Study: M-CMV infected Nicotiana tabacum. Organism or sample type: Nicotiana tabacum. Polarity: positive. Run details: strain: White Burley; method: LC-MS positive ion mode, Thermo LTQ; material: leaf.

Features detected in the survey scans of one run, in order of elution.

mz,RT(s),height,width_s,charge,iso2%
398.4,241,5.5e4,3,-,-
839.1,241,5.3e4,3,-,-
401.3,241,3.1e4,3,-,-
515.4,241,2.4e4,9,1,-
839.8,241,8.8e4,5,1,20
282.2,241,3.7e4,2,-,-
425.5,241,3.0e4,3,-,-
225.2,242,7.9e4,2,-,-
346.3,242,2.7e4,4,-,-
347.1,242,2.1e4,4,-,-
897.6,242,2.6e4,3,1,-
454.5,242,2.4e4,4,-,-
286.9,243,3.5e4,4,-,-
147.1,243,2.6e4,7,-,-
460.3,243,6.8e4,3,1,-
251.2,243,4.4e4,2,1,-
815.8,243,2.4e4,3,-,-
814.7,243,2.3e4,9,-,-
805.4,244,2.6e4,2,1,-
465.5,244,2.1e4,8,-,-
565.5,244,2.0e4,3,-,-
534.2,244,6.5e4,3,-,-
169.1,244,5.7e4,25,-,-
876.5,244,3.7e4,6,1,-
533.1,244,2.7e4,6,-,-
700.1,244,2.6e4,6,-,-
842.0,244,2.5e4,7,-,-
506.3,244,2.2e4,2,-,-
192.1,244,4.5e4,3,-,-
539.3,244,3.9e4,4,1,-
333.2,244,2.9e4,2,-,-
334.3,244,2.8e4,4,-,-
440.6,244,2.2e4,6,-,-
466.5,245,7.0e4,4,-,-
308.2,245,4.5e4,3,-,-
392.2,245,4.1e4,3,-,-
242.2,245,2.9e4,3,-,-
404.4,245,2.8e4,3,-,-
86.3,245,3.7e4,5,-,-
922.6,245,2.9e4,3,-,-
406.3,245,2.5e4,3,-,-
274.2,245,2.2e4,3,-,-
335.4,245,2.1e4,3,-,-
555.5,246,4.0e4,2,-,-
340.4,246,4.1e4,2,-,-
556.5,246,2.3e4,5,-,-
290.2,246,2.1e4,7,-,-
853.9,246,2.0e4,6,-,-
820.7,247,7.2e4,3,-,-
464.4,247,5.1e4,4,-,-
830.6,247,5.0e4,2,-,-
536.2,247,3.0e4,11,-,-
861.6,247,2.4e4,5,-,-
537.2,247,2.3e4,12,-,-
249.3,247,1.1e5,2,1,-
837.0,247,8.8e4,3,-,-
227.1,247,7.0e4,2,-,-
829.6,247,5.4e4,2,-,-
475.1,247,4.3e4,2,-,-
832.7,247,4.0e4,3,-,-
268.1,247,2.8e4,2,-,-
859.4,247,2.5e4,4,1,-
541.4,247,2.5e4,4,-,-
269.2,247,2.4e4,3,-,-
235.1,247,2.3e4,5,-,-
469.5,248,3.3e4,2,1,-
528.0,248,3.1e4,5,-,-
778.7,248,3.0e4,2,1,-
448.5,248,2.7e4,3,-,-
956.5,248,2.5e4,7,1,-
529.2,248,2.1e4,3,-,-
471.5,248,2.0e4,9,-,-
577.6,248,4.3e4,3,-,-
298.2,248,2.1e4,3,-,-
191.1,248,6.8e4,2,-,-
303.6,248,4.6e4,3,-,-
786.4,248,2.6e4,3,1,-
368.4,248,2.1e4,15,-,-
468.3,248,2.1e4,11,-,-
351.4,249,5.4e4,3,-,-
295.4,249,4.4e4,7,-,-
352.4,249,2.1e4,6,-,-
970.6,249,2.1e4,9,-,-
265.2,249,2.0e4,6,-,-
233.2,249,4.0e4,4,-,-
251.2,249,4.0e4,3,-,-
474.3,249,2.9e4,6,-,-
492.5,249,2.8e4,6,-,-
762.6,250,4.4e4,3,1,-
162.2,250,3.7e4,2,-,-
570.6,250,3.6e4,3,-,-
575.3,250,2.5e4,3,1,-
385.5,250,5.8e4,2,-,-
309.2,250,4.5e4,3,-,-
405.8,250,3.6e4,3,-,-
386.5,250,3.3e4,3,-,-
525.6,250,2.7e4,4,-,-
493.5,250,2.1e4,3,-,-
411.4,250,2.0e4,6,-,-
520.0,251,5.5e4,2,-,-
752.0,251,5.2e4,2,1,-
500.2,251,4.6e4,7,-,-
299.3,251,3.7e4,2,-,-
822.0,251,3.6e4,3,-,-
549.2,251,3.5e4,3,1,-
757.5,251,3.4e4,2,-,-
389.4,251,3.3e4,2,-,-
823.1,251,3.1e4,3,1,-
501.3,251,2.9e4,9,-,-
374.4,251,2.1e4,7,-,-
505.3,251,7.0e4,3,1,-
553.7,251,6.2e4,2,-,-
554.7,251,5.3e4,2,-,-
241.3,251,5.0e4,2,-,-
216.2,251,5.0e4,2,-,-
547.6,251,3.3e4,2,-,-
238.2,251,3.1e4,3,-,-
498.7,251,2.6e4,7,-,-
806.4,251,2.2e4,8,-,-
499.7,251,1.0e5,3,-,-
353.3,251,6.2e4,2,1,-
105.1,251,5.5e4,12,-,-
397.2,251,4.6e4,2,1,-
606.2,251,4.0e4,3,-,-
419.3,251,2.8e4,3,-,-
556.4,251,2.5e4,3,-,-
331.2,251,2.4e4,3,-,-
611.5,251,2.3e4,1,-,-
552.6,251,2.3e4,3,-,-
923.6,251,2.2e4,7,-,-
591.2,252,1.2e5,2,-,-
593.2,252,6.1e4,2,1,-
760.5,252,5.3e4,5,1,-
926.3,252,2.2e4,4,-,-
599.5,252,4.9e4,5,-,-
420.5,252,3.4e4,2,-,-
924.4,252,3.1e4,2,1,-
897.9,253,7.3e4,3,1,-
226.2,253,2.7e4,4,-,-
418.2,253,2.6e4,5,-,-
543.6,253,2.2e4,12,-,-
562.6,253,2.1e4,13,-,-
407.2,253,5.3e4,3,-,-
402.2,253,3.7e4,3,-,-
218.2,253,3.1e4,3,-,-
217.1,253,6.7e4,3,-,-
194.1,253,5.0e4,3,-,-
341.4,253,3.6e4,4,-,-
643.5,253,3.2e4,3,-,-
523.4,253,3.0e4,4,-,-
282.2,253,2.2e4,3,-,-
356.3,253,2.2e4,3,-,-
250.1,254,9.8e4,2,-,-
522.4,254,3.9e4,3,-,-
255.2,254,3.8e4,3,-,-
210.2,254,3.7e4,4,-,-
489.3,254,3.7e4,5,-,-
497.7,254,2.3e4,8,-,-
794.6,254,6.1e4,3,1,-
390.3,254,4.9e4,2,-,-
295.5,254,3.7e4,7,-,-
666.2,254,3.2e4,2,-,-
408.3,254,2.7e4,3,-,-
828.6,254,2.3e4,18,-,-
378.3,255,4.1e4,4,-,-
274.1,255,3.3e4,1,-,-
744.3,255,3.3e4,12,-,-
462.6,255,3.2e4,6,-,-
749.6,255,3.2e4,5,-,-
276.1,255,2.7e4,2,-,-
792.5,255,2.5e4,6,-,-
260.1,255,3.8e4,2,-,-
836.6,255,3.5e4,5,-,-
821.4,255,2.8e4,4,-,-
434.3,255,2.2e4,15,-,-
665.5,255,2.1e4,4,-,-
446.5,256,8.9e4,2,1,-
238.2,256,3.7e4,3,-,-
485.2,256,2.3e4,9,-,-
367.4,256,3.9e4,9,-,-
507.3,256,2.2e4,13,-,-
383.4,257,2.1e4,12,-,-
362.2,257,6.6e4,8,-,-
464.5,257,5.9e4,2,-,-
954.5,257,5.8e4,2,1,-
640.0,257,4.9e4,2,-,-
232.1,257,3.9e4,4,-,-
823.6,257,3.3e4,3,-,-
627.4,257,2.5e4,4,-,-
433.4,257,2.5e4,5,-,-
269.1,257,2.3e4,3,-,-
545.6,257,2.1e4,15,-,-
687.4,257,2.1e4,3,-,-
904.7,257,2.0e4,2,-,-
268.0,257,7.2e4,2,-,-
645.5,257,3.4e4,3,-,-
807.4,257,2.6e4,2,-,-
830.6,257,2.4e4,6,1,-
829.6,257,2.1e4,3,-,-
86.4,258,5.7e4,8,-,-
